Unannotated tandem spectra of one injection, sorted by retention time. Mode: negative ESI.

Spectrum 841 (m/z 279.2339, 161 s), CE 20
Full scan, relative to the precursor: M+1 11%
149.4362 62, 160.8963 65, 163.9250 100

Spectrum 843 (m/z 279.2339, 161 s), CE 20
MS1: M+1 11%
158.9728 41, 279.2372 100

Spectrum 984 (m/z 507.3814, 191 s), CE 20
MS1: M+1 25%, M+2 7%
109.8988 5, 148.1083 3, 151.8560 5, 167.8746 2, 203.2615 10, 257.1873 7,
283.2745 5, 298.3382 5, 357.9816 2, 461.3934 15, 462.3691 20, 507.3811 100

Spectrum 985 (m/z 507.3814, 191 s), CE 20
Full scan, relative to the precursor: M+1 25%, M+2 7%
104.9546 4, 187.1370 4, 203.1784 7, 241.1864 5, 258.1981 5, 282.2544 3,
284.2027 4, 360.2403 4, 380.7996 19, 456.7881 3, 461.3651 12, 461.3980 6,
462.3777 7, 507.3830 100

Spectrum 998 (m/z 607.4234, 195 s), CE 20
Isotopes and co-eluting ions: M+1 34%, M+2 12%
111.8534 73, 176.8733 67, 261.2166 61, 262.9639 100, 436.3250 91

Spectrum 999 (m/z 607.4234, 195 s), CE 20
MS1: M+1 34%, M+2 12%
129.0557 64, 284.0275 67, 565.3455 100

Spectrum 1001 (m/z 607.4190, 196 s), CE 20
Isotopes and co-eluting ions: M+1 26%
106.9220 69, 122.0603 46, 162.8383 58, 185.2301 60, 243.0241 42, 255.2307 73,
599.3593 48, 607.4246 100

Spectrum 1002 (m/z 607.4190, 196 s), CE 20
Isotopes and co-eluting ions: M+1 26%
100.8995 65, 138.0556 100, 138.4748 68, 214.4922 58, 307.6516 81

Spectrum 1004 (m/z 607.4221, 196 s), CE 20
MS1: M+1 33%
131.9714 55, 144.8900 58, 219.1849 100, 224.0719 58, 300.0109 43, 300.0463 38,
464.6799 45

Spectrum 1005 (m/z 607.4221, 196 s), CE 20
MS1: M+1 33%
173.8108 85, 180.8376 100, 284.0576 56, 311.2136 65

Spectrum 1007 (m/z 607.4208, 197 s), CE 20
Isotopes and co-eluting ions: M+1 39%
130.9478 62, 156.2026 62, 195.8209 42, 213.1783 66, 338.2188 38, 560.6357 84,
584.2097 70, 597.3346 100, 601.9527 82

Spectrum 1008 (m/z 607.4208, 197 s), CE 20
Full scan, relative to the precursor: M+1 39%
108.5138 62, 170.8798 84, 176.8462 100

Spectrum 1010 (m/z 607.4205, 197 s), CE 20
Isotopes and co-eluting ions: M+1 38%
125.2999 63, 144.2093 42, 167.4521 57, 175.8189 28, 257.7837 29, 452.2801 100

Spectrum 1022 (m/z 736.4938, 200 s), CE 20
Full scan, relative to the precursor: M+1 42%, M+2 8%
152.9927 8, 255.2372 6, 257.2348 4, 277.2150 95, 277.2455 3, 278.2238 13,
279.2313 100, 280.2509 43, 281.2371 5, 391.2324 3, 401.2232 2, 402.2438 4,
418.2480 22, 622.4794 3, 724.4725 2, 736.4993 51

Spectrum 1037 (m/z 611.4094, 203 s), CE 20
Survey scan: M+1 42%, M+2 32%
176.9432 100

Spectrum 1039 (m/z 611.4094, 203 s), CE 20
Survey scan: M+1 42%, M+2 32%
175.3652 100, 335.2485 67

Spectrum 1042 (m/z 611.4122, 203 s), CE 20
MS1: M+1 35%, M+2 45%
193.1723 100, 301.0233 64, 339.2305 69, 562.4196 56

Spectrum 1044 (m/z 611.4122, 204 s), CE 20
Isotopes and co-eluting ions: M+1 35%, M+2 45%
208.0675 91, 594.4116 100

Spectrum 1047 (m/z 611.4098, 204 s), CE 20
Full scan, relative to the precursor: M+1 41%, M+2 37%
298.2082 42, 311.2399 100, 542.4406 35, 566.4203 38

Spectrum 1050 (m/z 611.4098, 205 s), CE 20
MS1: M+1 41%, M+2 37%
277.2090 100, 278.2238 25

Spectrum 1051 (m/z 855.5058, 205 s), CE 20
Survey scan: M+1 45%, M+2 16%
153.0001 5, 223.0034 2, 241.0048 17, 241.0207 10, 241.1481 4, 259.0322 3,
277.2150 11, 277.2415 3, 279.2358 24, 280.2409 5, 413.2108 3, 414.2922 5,
415.2234 13, 575.2504 4, 577.2830 9, 594.3060 2, 595.3224 2, 597.2919 3,
646.5515 3, 810.2878 2, 811.4355 3, 855.5116 100

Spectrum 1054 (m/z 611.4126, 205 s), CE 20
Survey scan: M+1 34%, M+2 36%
176.6138 91, 278.1851 100, 391.9382 82

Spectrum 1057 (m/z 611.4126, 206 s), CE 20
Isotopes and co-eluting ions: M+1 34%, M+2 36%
298.2146 100, 312.2205 32, 342.2571 30, 366.2506 27, 432.1576 56, 553.4073 24

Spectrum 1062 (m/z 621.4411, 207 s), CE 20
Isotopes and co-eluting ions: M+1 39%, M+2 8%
569.4202 100

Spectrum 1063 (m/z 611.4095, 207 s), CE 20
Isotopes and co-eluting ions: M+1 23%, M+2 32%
277.2153 100, 576.2659 67

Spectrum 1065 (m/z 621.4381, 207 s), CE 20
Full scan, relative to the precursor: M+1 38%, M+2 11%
101.8484 46, 119.7300 46, 139.2238 98, 150.2562 51, 621.4445 100

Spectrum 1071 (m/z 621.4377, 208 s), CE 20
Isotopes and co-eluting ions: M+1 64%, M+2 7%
586.1426 100

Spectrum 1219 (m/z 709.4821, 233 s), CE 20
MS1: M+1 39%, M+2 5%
167.0204 3, 277.2099 6, 279.1303 3, 279.2319 100, 280.2364 34, 281.2228 3,
281.2431 5, 281.2621 2, 445.2485 3, 709.4725 22

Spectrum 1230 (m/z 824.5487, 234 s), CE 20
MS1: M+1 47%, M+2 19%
182.1332 3, 206.0203 4, 277.2144 93, 278.2225 54, 278.7813 4, 279.1714 4,
279.2328 92, 279.2503 32, 280.2408 17, 316.1841 13, 486.3070 3, 502.3012 6,
504.3255 4, 505.2919 5, 541.2934 16, 674.2663 2, 751.3771 3, 764.5175 100,
765.5326 26, 766.5262 14, 766.5612 5, 822.5101 7

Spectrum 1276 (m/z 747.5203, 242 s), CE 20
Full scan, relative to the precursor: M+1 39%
152.9952 5, 255.2043 3, 255.2355 100, 256.2353 20, 281.2509 60, 282.2534 17,
391.2881 2, 466.2799 2, 491.2785 3, 747.5203 76

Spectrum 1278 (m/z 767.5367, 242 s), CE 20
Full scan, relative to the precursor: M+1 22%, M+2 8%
255.2293 4, 277.2180 12, 278.2189 5, 279.2337 100, 279.3336 3, 280.2351 28,
281.2451 15, 767.5370 37

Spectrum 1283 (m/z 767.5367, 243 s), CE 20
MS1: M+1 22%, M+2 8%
255.2390 5, 277.2177 11, 278.2199 5, 279.2328 100, 280.2373 16, 281.2467 20,
282.2341 3, 504.3296 4, 767.5410 19

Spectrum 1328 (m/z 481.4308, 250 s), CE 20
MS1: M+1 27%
255.2497 15, 281.0449 8, 418.4312 3, 419.4299 100, 419.5140 7, 420.4292 32,
421.4308 12, 463.3969 9, 463.4165 21, 464.4288 6, 469.2710 4, 481.4257 77

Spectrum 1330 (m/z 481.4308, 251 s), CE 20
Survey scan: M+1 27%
417.4213 4, 419.4284 100, 420.4350 37, 421.4278 4, 463.4182 25, 464.4129 18,
481.4280 65

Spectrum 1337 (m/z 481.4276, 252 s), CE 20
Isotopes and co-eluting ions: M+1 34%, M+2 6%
418.4215 3, 419.4254 100, 420.4360 20, 421.4260 4, 437.4593 2, 463.4218 32,
481.4261 86

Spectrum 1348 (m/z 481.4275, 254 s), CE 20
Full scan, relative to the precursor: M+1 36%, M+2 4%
419.4225 100, 420.3878 3, 420.4253 21, 421.4235 2, 438.4320 3, 463.3822 3,
463.4152 28, 464.4158 11, 481.4223 99

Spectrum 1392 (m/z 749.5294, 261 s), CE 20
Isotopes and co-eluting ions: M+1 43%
111.9932 3, 152.9987 8, 171.0137 3, 255.2355 100, 256.2289 7, 256.2441 9,
268.0485 2, 283.2621 47, 283.2916 2, 284.2666 10, 419.2574 6, 493.2802 9,
493.3152 3, 749.5323 61

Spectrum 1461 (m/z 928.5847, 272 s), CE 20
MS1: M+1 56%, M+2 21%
100.9329 28, 158.9728 100, 159.9742 6, 160.8926 7, 178.8401 9, 264.8366 3,
723.4783 2, 878.4237 3, 926.6140 3

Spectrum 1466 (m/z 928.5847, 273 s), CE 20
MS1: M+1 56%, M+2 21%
158.9765 100, 158.9937 31, 159.9744 10, 159.9860 27, 293.2049 6, 589.5306 7,
597.4409 4, 884.5991 7, 893.4854 4, 912.6312 7

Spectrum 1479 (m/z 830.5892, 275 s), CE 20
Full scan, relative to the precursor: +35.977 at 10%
168.0409 5, 255.2233 3, 279.2329 96, 280.2325 12, 280.8924 3, 281.2463 77,
281.3110 13, 282.2455 12, 283.2631 27, 307.2533 3, 308.2780 3, 430.2191 5,
508.3314 3, 542.3403 2, 770.5748 100, 771.5699 39, 772.5798 14, 794.6187 3,
830.5839 26

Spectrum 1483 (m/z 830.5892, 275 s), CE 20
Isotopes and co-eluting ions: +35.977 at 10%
118.1099 3, 168.0571 6, 224.0731 4, 255.2411 4, 277.2237 10, 279.2315 78,
279.2677 2, 280.2318 11, 281.2466 60, 282.2532 9, 283.2668 38, 284.2716 4,
307.2503 4, 506.3169 3, 651.8510 3, 744.5403 3, 769.5453 6, 770.5724 100,
771.5720 43, 772.5966 16, 794.6293 3, 830.5899 19

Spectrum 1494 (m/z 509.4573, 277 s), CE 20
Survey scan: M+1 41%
239.2409 2, 243.9811 2, 420.4304 4, 445.4298 3, 447.3928 4, 447.4547 71,
448.4560 23, 449.4506 7, 450.4511 4, 465.4660 4, 491.4532 12, 492.4468 9,
509.4531 100

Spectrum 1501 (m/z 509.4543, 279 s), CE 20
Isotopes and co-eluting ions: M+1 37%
353.2098 4, 419.4135 4, 424.4989 3, 445.4369 3, 447.4575 100, 448.4579 39,
466.4802 6, 491.4525 29, 492.4600 8, 493.4527 6, 500.4893 3, 509.4593 61

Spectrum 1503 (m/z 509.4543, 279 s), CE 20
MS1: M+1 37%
447.4579 100, 447.8962 3, 448.4531 24, 449.4702 6, 491.3745 3, 491.4382 10,
509.4491 85

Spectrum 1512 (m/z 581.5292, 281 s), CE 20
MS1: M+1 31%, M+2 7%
176.8804 77, 177.8602 90, 275.2646 61, 281.2881 58, 283.2813 100, 303.8061 74,
339.1217 68, 536.5109 71

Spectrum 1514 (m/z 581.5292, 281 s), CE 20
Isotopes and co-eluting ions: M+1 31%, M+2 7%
343.5045 100

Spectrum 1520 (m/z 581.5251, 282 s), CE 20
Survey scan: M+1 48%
115.0077 80, 233.7662 80, 494.1150 72, 540.4096 84, 564.5178 100

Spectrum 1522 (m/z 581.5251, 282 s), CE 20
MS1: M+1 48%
267.2288 100

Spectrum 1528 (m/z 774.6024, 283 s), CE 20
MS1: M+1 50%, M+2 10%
110.9841 60, 165.1673 7, 255.2290 1, 280.2410 2, 348.0618 1, 627.1797 1,
760.0137 1, 774.6061 100

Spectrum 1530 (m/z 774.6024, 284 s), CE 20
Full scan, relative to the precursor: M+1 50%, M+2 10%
110.9853 48, 112.9923 1, 178.8795 2, 280.2389 4, 294.0281 2, 399.4079 1,
402.4147 4, 408.2568 1, 483.1090 3, 774.6074 100

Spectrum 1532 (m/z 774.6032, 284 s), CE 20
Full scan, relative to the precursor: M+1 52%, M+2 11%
110.9630 2, 110.9865 60, 111.9958 5, 177.9987 2, 277.2225 5, 742.5708 2,
774.6014 100

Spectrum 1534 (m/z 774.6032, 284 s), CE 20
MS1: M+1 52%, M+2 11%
110.9859 33, 110.9919 14, 112.9910 2, 253.0992 1, 277.2122 1, 773.0654 1,
774.5944 100

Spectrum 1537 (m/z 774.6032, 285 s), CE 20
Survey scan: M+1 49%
110.9837 78, 253.2268 3, 277.2098 3, 278.2168 4, 279.2278 3, 311.2300 12,
337.3558 3, 406.4140 3, 408.2535 2, 412.2677 2, 705.4747 3, 774.5959 100

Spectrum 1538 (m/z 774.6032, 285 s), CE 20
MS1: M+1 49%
110.9844 36, 111.9955 3, 198.9769 2, 205.8211 1, 232.1455 1, 253.0859 1,
255.2322 2, 258.7993 1, 277.2188 6, 361.0653 1, 591.6426 2, 617.3544 1,
744.8079 1, 763.9448 1, 774.6013 100

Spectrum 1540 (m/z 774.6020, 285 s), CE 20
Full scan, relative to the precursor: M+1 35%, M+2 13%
110.9856 46, 111.0149 2, 128.0479 1, 277.2360 2, 283.2603 1, 334.3544 2,
390.2291 1, 404.4360 1, 508.3387 1, 656.8269 1, 774.6041 100

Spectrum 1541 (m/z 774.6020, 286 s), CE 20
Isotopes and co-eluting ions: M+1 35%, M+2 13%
110.9769 18, 110.9851 44, 253.0924 1, 255.2199 1, 267.8120 1, 277.2195 7,
278.2130 2, 463.8541 7, 748.9802 1, 774.5995 100

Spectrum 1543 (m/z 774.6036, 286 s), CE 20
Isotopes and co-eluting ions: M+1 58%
110.9833 38, 111.0769 1, 111.9930 1, 119.1106 1, 157.0613 2, 206.8754 2,
206.9140 1, 253.0939 2, 277.1839 1, 277.2356 2, 278.2191 1, 282.2296 1,
292.2570 1, 332.8149 1, 439.4032 2, 457.0164 4, 508.8486 6, 520.3508 1,
613.5998 1, 760.8248 1, 772.5432 2, 774.5997 100

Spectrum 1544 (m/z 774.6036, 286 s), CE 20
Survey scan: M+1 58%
110.9858 25, 111.0381 1, 153.8879 1, 277.2017 1, 277.2296 6, 278.2295 4,
280.2453 3, 281.2322 2, 319.0844 2, 358.2304 1, 369.2397 2, 375.2338 2,
383.3518 1, 513.2210 1, 756.6126 1, 774.6038 100

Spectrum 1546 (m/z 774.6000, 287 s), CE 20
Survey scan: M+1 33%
110.9837 55, 210.1787 2, 277.2191 6, 278.2061 1, 278.2310 1, 284.2689 1,
302.0390 2, 315.9875 1, 390.2430 4, 514.4782 1, 571.5555 2, 583.8248 3,
647.5521 2, 774.6025 100

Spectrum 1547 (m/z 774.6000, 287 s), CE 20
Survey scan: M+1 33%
110.9872 59, 229.2547 1, 277.2139 8, 277.2288 6, 278.2184 6, 281.2472 1,
356.1860 7, 385.7372 2, 436.4402 1, 593.8789 1, 746.2717 2, 774.6044 100

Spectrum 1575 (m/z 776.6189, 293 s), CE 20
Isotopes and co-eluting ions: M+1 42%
110.9846 57, 111.9953 2, 145.0846 2, 165.9640 1, 246.9130 1, 355.0623 1,
384.7817 1, 450.4586 4, 467.1349 1, 767.9708 3, 776.6164 100

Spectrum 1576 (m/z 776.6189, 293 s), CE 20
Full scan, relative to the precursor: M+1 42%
110.9865 62, 129.1691 4, 227.2055 4, 240.0383 21, 385.3452 10, 611.1984 1,
754.7557 2, 759.4409 1, 772.5689 2, 776.6109 100

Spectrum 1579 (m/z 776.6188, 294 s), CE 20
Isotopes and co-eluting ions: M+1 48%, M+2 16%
110.9800 16, 110.9870 33, 111.9818 2, 111.9893 1, 149.0757 2, 247.7771 1,
281.2563 2, 321.8790 2, 351.0982 1, 392.2335 2, 393.2543 3, 418.4682 3,
558.6769 1, 589.3477 1, 702.5338 25, 702.6030 1, 702.6665 1, 702.7499 1,
715.4376 5, 730.5104 1, 774.4559 1, 776.6160 100

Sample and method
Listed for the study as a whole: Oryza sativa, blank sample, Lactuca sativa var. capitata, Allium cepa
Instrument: Waters Xevo G2 Q-Tof
Sample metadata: organism: Zingiber mioga; tissue: spike inflorescence
Data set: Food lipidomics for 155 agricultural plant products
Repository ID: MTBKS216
